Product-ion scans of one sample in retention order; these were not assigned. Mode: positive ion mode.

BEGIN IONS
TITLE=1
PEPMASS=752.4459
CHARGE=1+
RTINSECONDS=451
87.044 4
89.060 12
103.076 100
104.079 5
115.075 5
133.086 7
147.047 11
147.101 32
159.101 5
207.087 5
221.084 6
239.095 32
240.095 7
752.445 11
END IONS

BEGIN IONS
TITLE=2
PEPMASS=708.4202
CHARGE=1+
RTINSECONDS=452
89.060 10
91.058 5
103.076 100
104.079 5
115.075 5
133.086 6
147.047 10
147.101 27
207.086 5
221.084 5
239.095 28
240.095 6
251.112 5
708.419 9
END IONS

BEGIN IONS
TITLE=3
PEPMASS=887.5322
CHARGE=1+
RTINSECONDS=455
89.061 11
103.076 46
111.044 7
147.101 9
155.070 19
173.081 6
217.107 7
595.381 15
743.444 100
744.447 45
745.454 7
769.423 8
787.435 22
788.439 13
END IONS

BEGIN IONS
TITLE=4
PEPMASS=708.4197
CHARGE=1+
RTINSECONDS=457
89.060 9
103.076 100
104.079 5
115.076 4
133.086 6
147.047 11
147.101 28
191.073 5
207.087 5
221.084 5
239.095 30
240.095 6
251.113 5
708.420 11
END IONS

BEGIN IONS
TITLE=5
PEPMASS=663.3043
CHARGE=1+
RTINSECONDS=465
87.045 4
89.060 16
91.058 5
103.076 78
133.086 9
147.047 7
147.101 20
221.084 5
239.095 35
281.050 6
283.029 6
299.061 100
300.062 30
301.059 12
END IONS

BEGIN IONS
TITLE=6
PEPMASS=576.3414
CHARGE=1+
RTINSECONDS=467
89.060 5
103.076 100
104.079 6
115.076 4
147.047 4
147.101 26
181.071 8
207.087 14
221.084 3
239.095 20
240.095 5
251.113 9
263.112 3
576.341 5
END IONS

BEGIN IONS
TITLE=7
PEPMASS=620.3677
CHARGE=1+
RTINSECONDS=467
89.060 10
103.076 100
104.079 6
133.086 5
147.047 10
147.101 28
207.087 8
239.095 28
240.095 7
251.112 8
299.061 18
300.062 16
301.059 11
620.367 7
END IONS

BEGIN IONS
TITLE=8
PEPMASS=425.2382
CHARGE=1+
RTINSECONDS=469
89.060 2
95.016 3
103.076 100
104.080 5
147.047 3
147.101 13
149.045 2
163.060 7
167.055 8
169.035 4
181.071 22
207.086 14
225.043 4
251.117 2
END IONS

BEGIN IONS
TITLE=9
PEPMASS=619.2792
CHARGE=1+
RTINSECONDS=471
89.060 13
91.058 6
95.016 4
103.076 57
133.086 7
147.047 6
147.101 13
221.084 5
239.095 28
281.050 6
283.029 7
299.061 100
300.062 31
301.059 9
END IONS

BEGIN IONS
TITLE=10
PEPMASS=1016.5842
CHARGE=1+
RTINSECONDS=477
87.045 3
89.060 4
91.058 4
103.076 100
104.080 6
147.047 5
147.101 27
155.070 3
181.071 4
207.087 6
225.043 12
227.021 3
251.112 5
311.097 7
END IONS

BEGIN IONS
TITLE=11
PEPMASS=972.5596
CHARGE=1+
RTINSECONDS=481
89.060 4
91.058 4
103.076 100
104.080 5
133.086 3
147.047 6
147.101 26
155.070 5
181.071 4
207.087 6
225.042 12
227.021 3
251.112 4
311.098 8
END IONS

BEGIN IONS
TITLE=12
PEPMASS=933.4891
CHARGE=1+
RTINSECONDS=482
87.044 2
89.060 6
95.016 3
103.076 52
104.079 4
117.091 2
133.086 4
147.047 4
147.101 12
155.070 4
212.047 4
225.042 2
285.009 1
933.487 100
END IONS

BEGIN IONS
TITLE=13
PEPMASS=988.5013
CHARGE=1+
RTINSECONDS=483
89.060 8
91.058 15
95.016 5
103.076 100
104.080 5
107.053 12
133.068 6
147.101 22
155.070 6
285.009 7
359.028 12
371.064 54
372.065 21
373.064 5
END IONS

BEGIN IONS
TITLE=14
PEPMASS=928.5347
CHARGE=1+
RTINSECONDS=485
89.060 5
91.058 4
95.016 3
103.076 100
104.079 5
133.086 3
147.047 5
147.101 24
155.070 4
181.071 4
207.087 5
225.043 11
251.113 3
311.098 7
END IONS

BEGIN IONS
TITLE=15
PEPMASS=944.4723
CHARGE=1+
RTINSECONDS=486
89.060 9
91.058 13
103.076 100
107.053 10
133.068 4
133.086 5
147.047 5
147.101 22
155.070 5
285.010 7
359.028 11
371.064 51
372.065 18
373.062 5
END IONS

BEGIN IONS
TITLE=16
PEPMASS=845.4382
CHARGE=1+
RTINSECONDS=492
87.045 2
89.060 8
95.016 4
103.076 54
104.079 3
111.044 2
133.086 4
147.047 3
147.101 12
155.070 7
173.081 2
217.107 2
225.043 2
845.434 100
END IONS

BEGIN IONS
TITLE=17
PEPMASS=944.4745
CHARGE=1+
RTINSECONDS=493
89.060 7
91.058 12
103.076 100
104.079 6
107.053 9
147.049 6
147.101 20
200.237 5
270.315 21
285.009 7
359.027 8
371.064 51
372.065 17
373.063 6
END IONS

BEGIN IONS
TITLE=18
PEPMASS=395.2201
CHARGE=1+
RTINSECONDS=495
116.972 41
145.016 27
158.995 34
173.011 58
174.990 77
177.008 59
189.006 100
191.024 27
203.021 32
331.178 91
333.173 27
349.188 84
351.183 29
367.198 36
END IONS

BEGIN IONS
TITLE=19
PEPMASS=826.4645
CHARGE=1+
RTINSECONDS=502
87.045 4
89.060 10
91.058 6
103.076 100
104.079 5
115.076 4
133.086 6
147.047 8
147.101 28
225.043 33
226.043 6
227.022 4
237.079 5
826.464 7
END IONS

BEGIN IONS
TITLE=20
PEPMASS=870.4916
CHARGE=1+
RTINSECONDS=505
87.045 5
89.060 13
91.058 9
103.076 100
104.079 5
115.076 5
117.091 5
133.086 8
147.047 8
147.101 30
225.043 34
226.043 7
227.022 5
870.491 8
END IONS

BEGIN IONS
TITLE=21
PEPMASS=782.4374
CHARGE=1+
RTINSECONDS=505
87.045 4
89.060 8
91.058 6
103.076 100
104.079 5
133.086 5
147.047 9
147.101 27
191.073 4
225.043 31
226.043 6
227.022 4
237.079 6
782.438 6
END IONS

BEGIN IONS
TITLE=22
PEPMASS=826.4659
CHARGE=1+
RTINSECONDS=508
87.045 5
89.060 11
91.058 8
103.076 100
104.079 5
115.076 5
133.086 6
147.047 10
147.101 27
191.073 4
225.043 33
226.043 6
227.022 5
826.464 8
END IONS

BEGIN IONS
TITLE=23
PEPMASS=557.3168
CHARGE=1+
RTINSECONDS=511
87.045 5
89.060 9
95.016 9
103.076 100
104.080 4
115.076 3
133.088 5
147.047 15
147.101 14
167.055 4
181.071 5
191.074 5
299.061 19
300.062 5
END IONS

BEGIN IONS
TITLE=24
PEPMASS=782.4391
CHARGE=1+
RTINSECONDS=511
87.045 4
89.060 9
91.058 7
103.076 100
104.079 5
115.075 4
133.086 5
147.047 10
147.101 27
191.073 4
225.043 30
226.043 5
237.079 6
782.438 7
END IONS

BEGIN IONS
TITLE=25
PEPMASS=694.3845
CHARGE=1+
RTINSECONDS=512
89.060 7
91.058 5
103.076 100
104.079 5
133.086 4
147.047 8
147.101 27
191.073 4
207.086 4
225.043 25
226.043 4
237.079 9
255.089 4
694.385 5
END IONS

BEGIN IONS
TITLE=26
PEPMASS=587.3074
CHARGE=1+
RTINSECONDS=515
89.060 8
91.058 7
95.016 8
103.076 100
104.080 5
147.047 11
147.101 17
195.050 5
225.042 9
237.083 23
238.080 6
249.079 8
309.278 5
359.029 5
END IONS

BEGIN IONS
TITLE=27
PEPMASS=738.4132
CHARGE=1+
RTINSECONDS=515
89.060 7
91.058 6
103.076 100
104.079 4
133.086 4
147.047 10
147.101 26
159.102 4
191.073 5
225.043 23
226.043 5
237.079 7
255.090 4
738.412 7
END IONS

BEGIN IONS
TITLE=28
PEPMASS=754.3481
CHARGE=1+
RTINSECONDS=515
89.060 9
91.058 48
103.076 53
147.101 15
268.978 7
285.009 46
286.009 11
303.020 9
309.278 7
355.069 100
356.070 36
357.067 11
373.080 17
374.081 6
END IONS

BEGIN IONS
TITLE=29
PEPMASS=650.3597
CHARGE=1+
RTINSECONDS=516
89.060 5
91.058 4
103.076 100
104.079 5
147.101 24
181.071 4
207.087 7
225.043 21
226.043 4
237.079 12
249.079 4
251.113 4
255.089 5
281.105 4
END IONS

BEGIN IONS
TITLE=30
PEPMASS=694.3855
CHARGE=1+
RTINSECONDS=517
89.060 5
91.058 5
103.076 100
104.079 5
147.047 9
147.101 29
191.073 4
207.086 4
225.043 24
226.043 5
237.079 10
251.112 4
255.089 5
694.385 7
END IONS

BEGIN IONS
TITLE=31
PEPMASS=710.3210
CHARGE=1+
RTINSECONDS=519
89.060 8
91.058 53
103.076 51
147.101 13
268.978 8
285.009 48
286.009 11
303.020 9
309.278 20
355.069 100
356.070 38
357.068 13
373.080 17
374.080 7
END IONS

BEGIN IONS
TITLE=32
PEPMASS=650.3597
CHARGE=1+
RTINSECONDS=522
89.060 4
91.058 6
103.076 100
104.079 5
147.101 24
181.071 4
207.086 6
225.043 20
226.043 4
237.079 13
251.112 4
255.090 5
281.105 5
650.360 4
END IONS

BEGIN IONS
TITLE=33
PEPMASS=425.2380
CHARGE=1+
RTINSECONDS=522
87.044 4
89.061 3
95.016 4
103.076 100
104.079 6
147.049 3
147.101 15
163.060 6
167.055 8
169.035 4
181.071 22
182.074 4
207.086 12
225.046 3
END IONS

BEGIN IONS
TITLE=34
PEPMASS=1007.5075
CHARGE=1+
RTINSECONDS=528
87.045 1
89.060 2
91.058 1
95.016 2
103.076 26
104.080 2
117.092 1
133.086 2
147.047 1
147.101 6
155.072 1
225.046 1
299.067 1
1007.506 100
END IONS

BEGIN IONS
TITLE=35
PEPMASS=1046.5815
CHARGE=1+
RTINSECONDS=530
89.060 6
95.016 3
103.076 100
104.079 4
133.086 3
147.047 4
147.101 24
167.055 4
181.071 4
225.043 4
237.079 3
299.061 14
300.061 4
385.116 4
END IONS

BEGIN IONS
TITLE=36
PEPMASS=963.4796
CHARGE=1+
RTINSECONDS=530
87.045 1
89.060 2
91.058 1
95.016 2
103.076 28
104.079 2
117.091 1
133.086 1
147.047 2
147.101 6
155.071 1
225.043 1
285.010 1
963.479 100
END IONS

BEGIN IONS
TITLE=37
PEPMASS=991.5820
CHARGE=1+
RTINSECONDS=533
89.060 5
95.016 3
103.076 44
104.079 3
147.047 3
147.101 10
348.180 3
621.398 3
639.408 9
640.408 3
813.450 10
814.451 6
905.473 3
991.585 100
END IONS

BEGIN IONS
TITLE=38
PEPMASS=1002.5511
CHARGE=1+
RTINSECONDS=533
89.060 5
95.016 3
103.076 100
104.079 5
133.086 4
147.047 5
147.101 22
167.055 4
181.071 4
225.043 4
237.079 3
299.061 15
300.062 4
385.116 3
END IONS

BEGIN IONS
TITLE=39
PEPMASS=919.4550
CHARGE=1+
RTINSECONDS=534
87.044 2
89.060 3
91.058 1
95.016 2
103.076 37
104.079 2
117.091 1
133.086 2
147.047 2
147.101 7
225.043 1
285.010 1
299.062 1
919.454 100
END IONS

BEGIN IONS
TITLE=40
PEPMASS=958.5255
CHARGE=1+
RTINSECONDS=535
89.060 4
95.016 3
103.076 100
104.079 5
147.047 4
147.101 23
167.055 3
181.071 4
207.087 3
225.043 4
237.079 5
299.061 12
300.062 3
385.117 2
END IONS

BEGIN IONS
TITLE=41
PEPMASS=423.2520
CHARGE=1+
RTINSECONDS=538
103.076 41
116.972 34
158.995 25
173.011 48
174.990 76
177.008 52
189.005 95
203.021 31
341.198 26
359.208 100
360.211 26
361.204 28
377.219 77
395.229 26
END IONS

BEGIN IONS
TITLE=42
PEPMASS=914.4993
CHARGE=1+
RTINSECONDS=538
89.060 4
91.058 3
95.016 3
103.076 100
104.079 5
147.047 4
147.101 23
167.055 3
181.071 4
207.086 3
225.043 4
237.079 5
299.061 11
300.062 3
END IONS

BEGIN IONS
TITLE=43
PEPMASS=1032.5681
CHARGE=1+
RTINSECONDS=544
87.045 5
89.060 12
95.016 4
103.076 100
104.079 5
115.076 4
117.091 4
133.086 7
147.047 7
147.101 26
167.055 12
225.042 5
299.061 15
300.061 4
END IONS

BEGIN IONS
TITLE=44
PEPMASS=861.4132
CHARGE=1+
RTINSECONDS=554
87.044 2
89.060 8
91.058 2
95.016 4
103.076 49
104.079 3
133.086 4
147.047 4
147.101 10
167.055 2
225.043 2
299.061 2
359.027 2
861.413 100
END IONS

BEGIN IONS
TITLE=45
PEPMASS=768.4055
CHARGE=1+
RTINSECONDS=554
89.060 5
103.076 100
104.079 5
147.047 8
147.101 28
167.055 14
191.073 4
207.087 4
225.043 5
237.079 6
299.061 13
300.062 4
311.097 5
768.404 4
END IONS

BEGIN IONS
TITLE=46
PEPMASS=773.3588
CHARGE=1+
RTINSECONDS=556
87.045 1
89.060 4
91.058 2
95.016 3
103.076 29
104.079 2
133.086 2
145.068 1
147.047 3
147.101 7
191.073 1
225.042 1
299.061 1
773.360 100
END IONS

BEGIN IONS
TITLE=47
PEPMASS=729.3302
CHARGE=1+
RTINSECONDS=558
87.045 1
89.060 2
91.058 1
95.016 2
103.076 19
104.079 1
133.086 1
145.068 1
147.047 2
147.101 5
225.042 1
299.061 1
447.256 1
729.333 100
END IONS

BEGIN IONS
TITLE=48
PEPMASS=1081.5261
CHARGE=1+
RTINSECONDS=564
87.044 2
89.060 4
91.058 1
95.016 2
103.076 37
104.079 3
133.086 2
147.047 2
147.101 7
225.042 2
255.231 6
299.063 1
309.278 4
1081.525 100
END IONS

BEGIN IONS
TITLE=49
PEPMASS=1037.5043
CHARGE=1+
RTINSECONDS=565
87.044 2
89.060 4
91.058 2
95.016 2
103.076 38
104.079 3
117.091 1
133.086 2
147.047 2
147.101 9
225.042 1
299.062 1
447.347 1
1037.499 100
END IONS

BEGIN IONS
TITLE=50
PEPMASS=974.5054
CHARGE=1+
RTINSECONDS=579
87.045 5
89.060 10
91.058 6
95.016 4
103.076 100
104.079 5
117.091 4
133.086 5
147.047 8
147.101 27
167.055 8
239.095 18
299.061 10
974.501 4
END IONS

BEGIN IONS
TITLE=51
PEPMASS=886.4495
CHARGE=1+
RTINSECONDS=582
89.060 7
91.058 5
95.016 4
103.076 100
104.079 5
147.047 10
147.101 25
167.055 7
191.073 4
225.042 4
237.079 4
239.095 15
299.061 9
886.448 4
END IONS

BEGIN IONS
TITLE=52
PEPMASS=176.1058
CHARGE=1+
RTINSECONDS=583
82.053 33
93.045 9
94.053 15
95.061 22
108.068 8
120.056 6
122.071 6
134.071 52
135.079 100
136.074 7
136.086 13
153.090 7
161.082 9
176.106 62
END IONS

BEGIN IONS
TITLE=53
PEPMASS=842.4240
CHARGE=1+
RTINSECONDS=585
87.044 3
89.060 5
91.058 5
95.016 4
103.076 100
104.079 5
147.047 8
147.101 26
167.055 7
191.073 3
225.043 5
237.079 6
239.095 13
299.061 8
END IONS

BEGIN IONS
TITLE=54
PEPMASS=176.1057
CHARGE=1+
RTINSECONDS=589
82.053 36
93.045 9
94.053 15
95.061 25
108.069 9
120.056 7
122.071 7
134.071 57
135.079 100
136.074 6
136.086 13
153.090 6
161.082 9
176.106 65
END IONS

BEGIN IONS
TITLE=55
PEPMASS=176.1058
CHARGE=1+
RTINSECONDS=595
82.053 29
93.045 9
94.053 13
95.061 22
108.068 8
110.072 6
122.071 7
134.071 52
135.079 100
136.074 7
136.086 14
153.090 8
161.082 8
176.106 66
END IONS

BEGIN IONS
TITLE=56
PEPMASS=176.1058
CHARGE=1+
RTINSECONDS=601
82.053 28
93.045 7
94.053 13
95.061 17
108.068 7
120.056 6
122.071 4
134.071 47
135.079 100
136.074 5
136.086 10
153.089 7
161.082 8
176.106 63
END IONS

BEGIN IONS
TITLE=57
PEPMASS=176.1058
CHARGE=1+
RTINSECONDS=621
82.053 31
93.045 8
94.053 12
95.061 22
108.068 8
120.056 6
122.071 6
134.071 49
135.079 100
136.074 7
136.086 12
153.089 8
161.082 8
176.106 65
END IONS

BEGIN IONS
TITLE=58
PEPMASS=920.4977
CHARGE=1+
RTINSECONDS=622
87.045 5
89.060 11
91.058 6
95.016 7
103.076 100
104.079 6
117.093 3
133.086 6
147.047 8
147.101 18
167.057 3
225.043 6
299.062 5
359.033 3
END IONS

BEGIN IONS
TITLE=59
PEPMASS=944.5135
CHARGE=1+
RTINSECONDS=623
87.045 3
89.060 11
91.058 6
95.016 7
103.076 100
104.079 5
117.092 3
133.086 6
145.069 3
147.047 7
147.101 21
225.046 6
299.066 5
344.982 3
END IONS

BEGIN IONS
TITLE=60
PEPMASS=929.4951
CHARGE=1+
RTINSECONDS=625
87.045 4
89.060 10
91.058 5
95.016 6
103.076 100
104.079 5
117.091 3
133.086 6
147.047 6
147.101 18
167.055 3
195.051 3
225.042 4
299.062 5
END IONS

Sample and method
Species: Homo sapiens
Mass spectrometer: Q Exactive
Preparation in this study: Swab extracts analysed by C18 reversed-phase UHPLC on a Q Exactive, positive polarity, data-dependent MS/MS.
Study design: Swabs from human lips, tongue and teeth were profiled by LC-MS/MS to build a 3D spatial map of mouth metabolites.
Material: mouth swab
Method: C18 RP-UHPLC, Q Exactive, positive mode
Study: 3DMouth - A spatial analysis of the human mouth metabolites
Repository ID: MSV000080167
